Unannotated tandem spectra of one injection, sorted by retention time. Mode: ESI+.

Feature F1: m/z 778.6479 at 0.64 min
Ion m/z;Relative intensity
174.896;19.8
212.852;100.0
214.850;11.6
292.818;4.0
310.829;5.9
330.774;17.5
332.773;3.5
348.785;9.0
484.720;5.6

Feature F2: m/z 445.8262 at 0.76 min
Ion m/z;Relative intensity
57.928;3.5
64.988;3.7
68.959;3.7
79.017;3.5
112.100;5.3
210.059;4.1
212.852;7.0
249.872;11.3
250.880;52.8
267.883;100.0
268.891;98.6
274.316;4.9
285.893;20.3
347.849;29.5
348.857;15.4
365.859;8.9
442.997;4.3

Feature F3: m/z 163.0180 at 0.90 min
Ion m/z;Relative intensity
69.034;3.8
78.997;37.5
84.960;7.6
85.028;4.2
90.948;9.9
97.008;100.0
99.044;3.6
100.967;5.5
105.033;5.1
106.992;51.7
115.954;8.4
116.962;5.0
117.959;10.0
118.087;3.1
119.975;4.0
125.003;53.2
133.965;4.0

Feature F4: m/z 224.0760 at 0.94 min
Ion m/z;Relative intensity
73.029;5.5
116.966;19.6
136.932;6.1
142.982;50.9
144.961;4.7
144.998;15.8
154.942;11.8
155.975;5.9
156.997;7.6
165.055;5.4
171.013;53.6
172.952;16.4
172.993;4.5
173.029;8.0
184.970;4.3
197.029;5.2
199.045;62.7
200.047;4.4
201.024;4.5
201.060;100.0
202.061;8.9
203.057;4.5

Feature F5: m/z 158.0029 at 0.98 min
Ion m/z;Relative intensity
55.935;12.5
72.081;7.6
72.937;13.7
78.997;21.3
88.968;3.8
90.948;8.8
95.049;3.6
97.008;34.2
97.065;5.5
106.992;100.0
107.950;4.8
111.968;13.5
112.076;4.5
113.964;93.6
125.003;93.7
128.951;28.8
131.118;3.5
131.975;18.9
135.946;4.6
141.959;8.4
146.961;5.5
158.003;4.1

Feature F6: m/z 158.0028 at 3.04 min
Ion m/z;Relative intensity
55.935;48.4
70.958;5.9
72.081;6.0
72.937;12.4
73.945;5.8
78.997;20.5
88.968;12.5
89.940;5.6
90.948;15.5
90.977;14.0
97.008;36.5
98.096;4.5
106.992;100.0
107.950;16.7
113.964;22.1
125.003;93.1
125.961;5.8
128.951;75.4
131.974;7.3
135.946;38.4
146.962;21.2
153.956;8.6

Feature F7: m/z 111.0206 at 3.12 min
Ion m/z;Relative intensity
64.979;7.0
82.989;100.0
87.004;15.5
88.004;4.3

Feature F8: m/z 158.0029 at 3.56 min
Ion m/z;Relative intensity
55.935;36.8
70.066;3.8
70.958;5.0
72.081;9.2
72.937;9.8
78.997;22.6
88.968;9.6
90.948;8.5
90.977;26.2
97.008;42.1
98.097;4.1
106.992;100.0
107.950;10.7
113.964;11.4
125.003;95.9
125.961;5.9
128.951;60.4
131.975;5.5
135.946;27.0
146.962;14.1
153.956;5.6
158.003;5.1

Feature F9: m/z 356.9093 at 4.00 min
Ion m/z;Relative intensity
51.918;5.2
57.067;5.3
77.963;5.3
80.022;6.2
83.050;5.8
90.977;100.0
101.108;7.0
130.001;6.6
152.950;6.7
168.019;6.0
178.112;6.9
180.957;6.6
209.033;8.5
216.870;6.3
220.935;55.3
288.922;31.8

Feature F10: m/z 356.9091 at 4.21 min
Ion m/z;Relative intensity
54.014;4.1
64.933;4.4
89.060;7.7
90.977;100.0
104.858;5.0
105.101;5.0
123.894;5.4
154.957;5.5
163.935;4.9
200.040;5.1
220.934;60.3
288.922;20.9

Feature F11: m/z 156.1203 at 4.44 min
Ion m/z;Relative intensity
59.032;4.2
75.026;4.3
77.042;8.1
78.997;6.9
87.063;14.8
93.037;6.7
95.085;3.2
97.008;12.7
97.065;5.3
105.073;100.0
106.073;4.2
106.077;4.0
106.992;43.4
113.107;4.3
114.092;3.4
115.094;10.0
121.068;3.5
125.003;33.5
133.105;31.4

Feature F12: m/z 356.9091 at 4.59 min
Ion m/z;Relative intensity
59.061;3.7
61.041;4.2
63.017;4.2
90.977;100.0
91.888;4.5
220.935;73.4
252.844;5.1
260.906;5.1
288.921;24.6

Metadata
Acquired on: Q Exactive
Study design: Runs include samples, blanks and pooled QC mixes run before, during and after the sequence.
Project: Laboratory UC Berkeley Metabolomics
MassIVE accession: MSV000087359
